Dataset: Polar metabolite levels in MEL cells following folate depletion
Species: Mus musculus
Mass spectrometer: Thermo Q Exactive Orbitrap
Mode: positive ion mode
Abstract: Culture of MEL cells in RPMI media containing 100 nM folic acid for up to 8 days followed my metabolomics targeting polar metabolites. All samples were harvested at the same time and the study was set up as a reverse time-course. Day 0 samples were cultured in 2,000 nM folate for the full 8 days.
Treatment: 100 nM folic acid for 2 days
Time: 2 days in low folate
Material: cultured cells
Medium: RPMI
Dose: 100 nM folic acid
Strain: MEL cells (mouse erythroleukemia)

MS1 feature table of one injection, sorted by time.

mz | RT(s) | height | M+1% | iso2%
279.158 | 555 | 2.6e5 | - | -
154.044 | 555 | 2.5e5 | - | -
190.034 | 555 | 2.3e5 | - | -
524.058 | 555 | 2.2e5 | 9 | -
768.088 | 555 | 2.1e5 | - | -
284.196 | 555 | 2.1e5 | - | -
272.053 | 555 | 2.0e5 | - | -
272.171 | 555 | 2.0e5 | - | -
258.220 | 555 | 1.6e5 | - | -
200.164 | 555 | 1.6e5 | - | -
304.161 | 555 | 1.5e5 | - | -
387.152 | 555 | 1.2e5 | - | -
473.198 | 555 | 1.2e5 | - | -
295.102 | 555 | 9.4e4 | - | -
364.117 | 555 | 8.6e4 | - | -
467.055 | 555 | 8.3e4 | - | -
390.114 | 555 | 8.3e4 | - | -
382.128 | 555 | 8.1e4 | - | -
335.063 | 555 | 8.0e4 | - | -
437.187 | 555 | 7.7e4 | - | -
367.150 | 555 | 7.7e4 | - | -
331.002 | 555 | 6.9e4 | - | -
266.115 | 555 | 6.8e4 | - | -
336.326 | 555 | 6.6e4 | - | -
310.087 | 555 | 6.6e4 | - | -
542.068 | 556 | 8.6e5 | 13 | 3
353.120 | 556 | 1.4e5 | - | -
365.086 | 556 | 7.1e4 | - | -
124.059 | 557 | 5.0e5 | - | -
73.901 | 557 | 4.4e5 | - | -
278.032 | 557 | 3.9e5 | 4 | -
172.133 | 557 | 3.1e5 | - | -
382.115 | 557 | 2.4e5 | - | -
195.123 | 557 | 2.3e5 | - | -
384.548 | 557 | 1.2e5 | - | -
460.269 | 557 | 1.1e5 | - | -
341.101 | 557 | 9.2e4 | - | -
252.108 | 557 | 7.3e4 | - | -
424.570 | 558 | 1.1e5 | - | -
462.181 | 558 | 8.7e4 | - | -
130.044 | 559 | 7.1e5 | - | -
298.039 | 559 | 4.3e5 | - | -
664.161 | 559 | 4.0e5 | - | -
560.078 | 559 | 3.4e5 | - | -
293.145 | 559 | 2.8e5 | - | -
256.013 | 559 | 2.8e5 | - | -
442.128 | 559 | 2.8e5 | - | -
191.066 | 559 | 2.1e5 | - | -
281.061 | 559 | 1.9e5 | - | -
297.084 | 559 | 1.7e5 | - | -
265.139 | 559 | 1.4e5 | - | -
300.645 | 559 | 1.4e5 | - | -
433.331 | 559 | 1.3e5 | - | -
256.175 | 559 | 1.2e5 | - | -
288.125 | 559 | 9.9e4 | - | -
415.042 | 559 | 8.9e4 | - | -
429.136 | 559 | 7.0e4 | - | -
366.066 | 559 | 6.9e4 | - | -
537.087 | 560 | 8.4e4 | - | -
130.054 | 561 | 7.3e5 | - | -
210.061 | 561 | 6.6e5 | - | -
214.986 | 561 | 3.8e5 | - | -
385.171 | 561 | 3.4e5 | 6 | -
283.067 | 561 | 3.2e5 | - | -
130.000 | 561 | 2.1e5 | - | -
406.114 | 561 | 2.1e5 | - | -
296.043 | 561 | 2.0e5 | - | -
112.039 | 561 | 1.7e5 | - | -
390.096 | 561 | 1.3e5 | - | -
508.130 | 561 | 1.3e5 | - | -
506.130 | 561 | 1.0e5 | - | -
371.327 | 561 | 1.0e5 | - | -
288.119 | 561 | 9.9e4 | - | -
277.102 | 561 | 8.8e4 | - | -
331.030 | 561 | 8.6e4 | - | -
358.979 | 561 | 8.5e4 | - | -
290.269 | 561 | 8.2e4 | - | -
279.093 | 561 | 7.9e4 | - | -
356.279 | 561 | 6.8e4 | - | -
375.040 | 564 | 8.0e5 | - | -
132.054 | 564 | 7.2e5 | - | -
848.132 | 564 | 6.1e5 | - | -
131.047 | 564 | 4.5e5 | - | -
171.076 | 564 | 4.3e5 | - | -
377.029 | 564 | 3.9e5 | - | -
527.567 | 564 | 3.9e5 | 22 | -
110.027 | 564 | 3.8e5 | - | -
439.551 | 564 | 3.2e5 | - | -
416.066 | 564 | 1.7e5 | - | -
318.025 | 564 | 1.7e5 | - | -
456.165 | 564 | 1.2e5 | - | -
263.002 | 564 | 1.1e5 | - | -
536.165 | 564 | 1.1e5 | - | -
396.988 | 564 | 1.1e5 | - | -
281.134 | 564 | 1.1e5 | - | -
277.199 | 564 | 1.1e5 | - | -
292.972 | 564 | 9.8e4 | - | -
531.560 | 564 | 9.6e4 | - | -
261.155 | 564 | 9.2e4 | - | -
330.996 | 564 | 8.9e4 | - | -
